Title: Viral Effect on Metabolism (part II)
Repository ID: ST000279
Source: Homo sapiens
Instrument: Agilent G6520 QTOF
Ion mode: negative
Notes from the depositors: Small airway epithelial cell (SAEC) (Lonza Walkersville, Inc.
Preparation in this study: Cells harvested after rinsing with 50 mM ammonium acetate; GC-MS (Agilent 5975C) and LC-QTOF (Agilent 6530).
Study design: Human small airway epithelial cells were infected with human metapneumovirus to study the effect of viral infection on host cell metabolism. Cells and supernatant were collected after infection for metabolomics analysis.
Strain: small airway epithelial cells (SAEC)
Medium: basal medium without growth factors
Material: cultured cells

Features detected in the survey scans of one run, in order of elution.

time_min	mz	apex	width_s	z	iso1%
1.38	194.987	2.6e3	39	-	-
1.38	254.076	2.0e3	83	-	-
1.42	248.061	2.9e3	62	-	-
1.42	285.256	2.2e3	6	-	-
1.42	305.142	2.0e3	31	-	-
1.42	279.136	1.9e3	12	-	-
1.43	271.028	3.8e3	18	-	-
1.43	383.127	1.7e3	8	-	-
1.43	345.093	1.7e3	7	-	-
1.45	263.049	2.9e3	17	-	-
1.45	227.076	1.6e3	37	-	-
1.47	307.168	2.0e3	11	-	-
1.50	232.923	2.0e3	29	-	-
1.53	213.186	1.7e3	18	-	-
1.55	156.952	2.1e3	13	-	-
1.55	185.154	1.7e3	49	-	-
1.55	272.086	1.7e3	46	-	-
1.57	271.024	3.1e3	10	-	-
1.57	347.168	2.1e3	15	-	-
1.57	352.858	1.6e3	15	-	-
1.58	268.150	2.4e3	42	-	-
1.58	265.033	2.3e3	7	-	-
1.58	326.188	2.3e3	28	-	-
1.58	165.032	1.9e3	8	-	-
1.60	223.028	3.0e3	35	-	-
1.60	197.002	2.1e3	5	-	-
1.62	312.992	1.9e3	21	-	-
1.63	291.094	2.5e3	4	-	-
1.63	572.477	1.7e3	6	-	-
1.65	287.101	3.2e3	63	-	-
1.65	336.327	2.0e3	8	-	-
1.65	596.524	2.0e3	7	-	-
1.65	599.504	1.7e3	6	-	-
1.67	219.176	4.3e3	5	-	-
1.67	536.503	2.4e3	8	1	46
1.67	242.177	2.1e3	8	-	-
1.67	205.160	1.7e3	9	-	-
1.68	196.995	2.4e3	7	-	-
1.68	157.085	1.8e3	38	-	-
1.70	235.181	3.9e3	20	-	-
1.70	297.241	2.6e3	32	-	-
1.70	271.227	2.4e3	31	-	-
1.70	285.259	2.2e3	11	-	-
1.70	814.554	2.0e3	5	-	-
1.72	804.600	3.7e3	6	1	54
1.72	794.545	3.0e3	9	1	55
1.72	389.324	2.4e3	4	-	-
1.73	446.271	4.7e3	9	-	-
1.73	773.468	4.1e3	7	1	59
1.73	633.396	4.0e3	5	-	-
1.73	799.488	3.0e3	7	-	-
1.73	521.307	2.9e3	5	-	-
1.73	783.456	2.5e3	10	-	-
1.73	798.493	2.5e3	6	-	-
1.73	929.547	2.3e3	4	-	-
1.73	409.203	2.1e3	8	-	-
1.73	597.362	1.9e3	9	-	-
1.73	611.351	1.8e3	8	-	-
1.75	289.076	5.3e3	52	-	-
1.75	625.394	5.2e3	12	1	50
1.75	334.149	5.1e3	11	-	-
1.75	377.193	4.6e3	7	-	-
1.75	361.195	4.4e3	11	-	-
1.75	590.358	4.2e3	8	-	-
1.75	592.336	3.7e3	15	-	-
1.75	420.249	3.5e3	5	-	-
1.75	392.243	3.4e3	10	-	-
1.75	565.337	3.2e3	8	-	-
1.75	419.251	3.0e3	9	-	-
1.75	485.280	3.0e3	11	-	-
1.75	518.305	2.8e3	11	-	-
1.75	478.277	2.8e3	7	-	-
1.75	464.285	2.7e3	5	-	-
1.75	287.103	2.6e3	13	-	-
1.75	775.448	2.6e3	6	-	-
1.75	458.269	2.5e3	5	-	-
1.75	606.353	2.5e3	8	-	-
1.75	454.248	2.5e3	10	-	-
1.75	622.355	2.5e3	15	-	-
1.75	496.272	2.5e3	9	-	-
1.75	619.353	2.4e3	10	-	-
1.75	593.346	2.4e3	5	-	-
1.75	736.511	2.3e3	8	-	-
1.75	506.300	2.2e3	11	-	-
1.75	375.207	2.2e3	6	-	-
1.75	634.386	2.1e3	9	-	-
1.75	729.432	2.1e3	4	-	-
1.75	777.440	2.0e3	6	-	-
1.75	691.378	2.0e3	10	-	-
1.75	646.360	1.8e3	5	-	-
1.75	522.292	1.8e3	6	-	-
1.75	671.363	1.8e3	5	-	-
1.77	474.273	4.9e3	16	-	-
1.77	661.370	4.4e3	9	1	65
1.77	621.360	4.2e3	15	-	-
1.77	318.150	4.1e3	11	-	-
1.77	583.358	3.8e3	18	-	-
1.77	603.351	3.8e3	19	1	58
1.77	477.302	3.7e3	7	-	-
1.77	647.372	3.7e3	10	-	-
